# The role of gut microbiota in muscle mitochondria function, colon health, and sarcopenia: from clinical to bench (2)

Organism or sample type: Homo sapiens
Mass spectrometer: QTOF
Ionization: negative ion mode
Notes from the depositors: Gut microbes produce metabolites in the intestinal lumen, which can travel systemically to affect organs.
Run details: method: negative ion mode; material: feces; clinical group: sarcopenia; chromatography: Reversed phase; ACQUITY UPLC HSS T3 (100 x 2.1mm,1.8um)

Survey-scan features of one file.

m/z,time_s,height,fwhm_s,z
271.836,766,3.4e2,10,-
368.789,767,5.9e2,16,-
503.702,767,5.7e2,19,-
209.903,767,3.5e2,12,-
248.845,768,6.2e2,23,-
384.760,768,4.6e2,22,-
389.769,768,6.8e2,27,-
245.843,768,6.1e2,7,-
287.831,768,5.9e2,19,-
346.814,768,4.5e2,23,-
195.878,768,3.3e2,5,-
383.757,768,2.6e2,6,-
367.788,769,6.4e2,22,-
265.919,769,3.0e2,3,-
345.807,769,3.5e2,10,-
249.840,771,5.6e2,18,-
183.877,771,4.4e2,30,-
1036.993,771,3.1e2,6,-
329.841,771,7.0e2,26,-
200.945,772,4.1e2,24,-
265.919,773,2.9e2,5,-
168.911,774,3.4e2,15,-
981.015,774,2.5e2,3,-
180.831,775,4.2e2,39,-
223.822,776,3.9e2,14,-
405.827,777,3.8e2,18,-
203.857,778,5.1e2,37,-
225.928,778,3.4e2,4,-
245.865,778,7.1e2,19,-
178.963,779,4.2e2,3,-
305.797,780,5.4e2,40,-
226.824,780,3.7e2,36,-
181.938,780,2.9e2,17,-
157.863,780,3.6e2,16,-
178.961,782,4.9e2,2,-
214.880,784,3.5e2,2,-
1036.993,784,2.4e2,4,-
245.842,786,2.5e2,3,-
249.843,787,2.6e2,3,-
405.827,788,3.1e2,6,-
221.825,789,6.1e2,32,-
255.822,790,3.7e2,7,-
223.822,791,3.4e2,4,-
281.248,792,3.9e2,35,-
183.878,793,3.7e2,21,-
195.906,793,3.5e2,6,-
1036.991,794,2.7e2,4,-
257.819,794,3.4e2,20,-
168.913,794,3.1e2,6,-
172.881,795,2.6e2,3,-
119.948,796,3.4e2,5,-
181.937,797,2.9e2,5,-
393.893,798,4.0e2,27,-
247.866,798,2.9e2,11,-
113.989,798,2.7e2,3,-
216.879,799,2.6e2,3,-
150.937,800,3.3e2,4,-
255.822,800,2.9e2,5,-
217.861,800,2.4e2,8,-
197.765,802,4.0e2,3,-
139.873,802,3.4e2,10,-
178.963,802,4.1e2,3,-
204.863,805,3.1e2,7,-
195.906,807,3.8e2,21,-
329.842,807,3.6e2,6,-
257.819,809,3.3e2,7,-
200.945,809,2.8e2,3,-
129.936,809,2.9e2,5,-
81.954,812,3.7e2,5,-
139.873,814,2.7e2,2,-
59.015,814,2.5e2,2,-
147.946,815,3.3e2,7,-
255.821,815,2.9e2,6,-
223.822,815,2.9e2,11,-
267.940,816,4.1e2,6,-
87.926,816,3.2e2,11,-
200.945,816,2.7e2,3,-
173.962,817,3.6e2,4,-
514.892,817,2.9e2,3,-
204.864,818,3.5e2,7,-
203.858,819,3.3e2,15,-
270.829,819,2.6e2,3,-
247.866,820,3.3e2,3,-
270.916,821,2.9e2,4,-
173.962,821,3.1e2,2,-
281.248,822,3.5e2,19,-
146.939,823,3.7e2,18,-
150.938,823,3.2e2,7,-
208.930,824,4.2e2,41,-
195.768,826,3.3e2,6,-
178.951,826,3.6e2,5,-
180.830,828,3.3e2,7,-
146.939,829,2.7e2,2,-
221.824,830,6.3e2,5,-
195.906,830,3.4e2,5,-
139.872,830,3.0e2,11,-
292.896,831,2.9e2,9,-
178.963,833,2.9e2,5,-
59.015,836,3.8e2,20,-
217.861,836,2.6e2,4,-
